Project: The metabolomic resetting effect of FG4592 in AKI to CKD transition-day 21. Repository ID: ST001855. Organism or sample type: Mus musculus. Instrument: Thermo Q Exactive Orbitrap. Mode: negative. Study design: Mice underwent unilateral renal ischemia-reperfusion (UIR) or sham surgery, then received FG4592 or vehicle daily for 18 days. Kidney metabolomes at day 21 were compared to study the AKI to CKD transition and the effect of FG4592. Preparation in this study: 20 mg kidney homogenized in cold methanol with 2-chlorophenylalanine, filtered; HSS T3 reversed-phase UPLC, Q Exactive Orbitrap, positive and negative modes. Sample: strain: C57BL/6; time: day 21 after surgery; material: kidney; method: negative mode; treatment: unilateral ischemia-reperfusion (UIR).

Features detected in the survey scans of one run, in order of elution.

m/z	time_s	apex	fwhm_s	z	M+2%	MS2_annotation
105.018	80	2.2e6	4	-	-
160.060	80	2.1e6	6	-	-
280.036	80	1.7e6	6	-	-
264.073	80	1.3e6	6	-	-
387.118	80	1.3e6	7	-	-	C12H24N2O10P-
395.064	80	1.3e6	6	-	-
251.052	80	1.3e6	4	-	-
413.074	80	1.2e6	6	-	-
329.112	80	1.1e6	6	-	-
131.034	80	1.1e6	10	-	-
387.079	80	1.1e6	8	-	-
229.012	80	9.2e5	6	-	-
323.078	80	8.1e5	7	-	-
385.063	80	7.9e5	4	-	-
413.033	80	6.1e5	6	-	-
195.050	81	8.7e7	4	1	1
165.039	81	5.6e7	4	1	-	C5H9O6-
295.007	81	3.6e7	6	1	9	C8H11N2O6S2-
191.019	81	2.1e7	6	1	-
134.893	81	1.7e7	6	-	-
135.029	81	1.3e7	6	1	-
147.029	81	1.2e7	6	1	-
308.099	81	1.0e7	6	1	-
129.018	81	9.2e6	9	1	-	C5H5O4-
209.030	81	7.3e6	4	1	-
253.057	81	4.3e6	4	-	-
87.007	81	3.5e6	4	-	-
253.050	81	2.2e6	6	-	-
399.095	81	1.9e6	4	-	-
161.008	81	1.5e6	4	-	-
149.044	81	1.3e6	6	-	-
132.945	81	1.3e6	6	-	-
111.007	81	1.2e6	6	-	-
278.088	81	1.1e6	6	-	-	C10H16NO8-
132.899	81	7.6e5	4	-	-
99.007	81	7.5e5	6	-	-
151.025	81	7.4e5	14	-	-
117.018	81	5.9e5	13	-	-
245.043	83	2.5e6	6	-	-
267.012	84	2.6e7	6	-	-	C7H11N2O5S2-
239.016	84	6.8e6	6	-	-	Cystine, C6H12N2O4S2 [M-H]-
215.032	84	4.6e6	4	-	-
252.055	84	3.1e6	6	-	-
269.088	84	2.7e6	6	-	-
321.131	84	1.0e6	4	-	-
241.012	84	6.0e5	6	-	-
225.061	86	3.7e7	8	1	2	C7H13O8-
104.034	86	1.7e7	6	1	-	C3H6NO3-
131.045	86	4.9e6	4	-	-
266.089	86	1.9e6	6	-	-
284.099	86	1.8e6	4	-	-
217.029	86	1.5e6	4	-	-
282.066	86	7.3e5	4	-	-
124.006	87	1.8e8	4	1	-
286.061	87	2.4e7	6	-	-	C8H16NO8S-
145.061	87	2.1e7	6	1	-
236.077	87	1.3e6	6	-	-
140.985	87	1.1e6	4	-	-
127.050	87	1.0e6	7	-	-
128.034	88	3.0e7	6	1	1
118.050	88	1.8e7	6	1	-
186.038	88	9.0e6	4	-	-
191.994	88	8.5e6	4	-	-
207.968	88	1.5e6	4	-	-
130.050	88	1.4e6	7	-	-
280.104	88	7.6e5	7	-	-
256.050	88	7.5e5	6	-	-
325.162	88	7.4e5	6	-	-
112.984	90	4.8e7	7	1	1
179.055	90	2.4e7	8	1	1
180.972	90	6.1e6	7	1	-
248.960	90	6.0e6	7	1	-
161.044	90	4.3e6	7	1	-
103.039	90	2.8e6	68	1	-	C4H7O3-
119.034	90	2.8e6	7	-	-
145.097	90	2.8e6	10	1	-
316.948	90	2.5e6	4	-	-
181.071	90	2.2e6	7	1	-
143.034	90	1.5e6	6	-	-
213.085	90	1.3e6	7	-	-
202.012	90	1.2e6	4	-	-
468.897	90	9.4e5	6	-	-
157.011	90	8.9e5	10	-	-
128.958	91	2.0e7	7	1	9
264.935	91	7.5e6	6	1	6
280.909	91	5.4e6	6	1	14
348.896	91	5.1e6	6	1	14
196.946	91	4.7e6	6	-	-
332.922	91	4.3e6	6	-	-
364.870	91	2.9e6	6	-	-
367.105	91	2.9e6	4	-	-
416.884	91	2.7e6	6	-	-
432.858	91	2.6e6	6	-	-
500.846	91	2.4e6	6	-	-
296.883	91	1.7e6	6	-	-
484.872	91	1.7e6	6	-	-
307.085	91	1.7e6	4	-	-
400.910	91	1.6e6	6	-	-
516.819	91	1.6e6	6	-	-
212.920	91	1.5e6	6	-	-
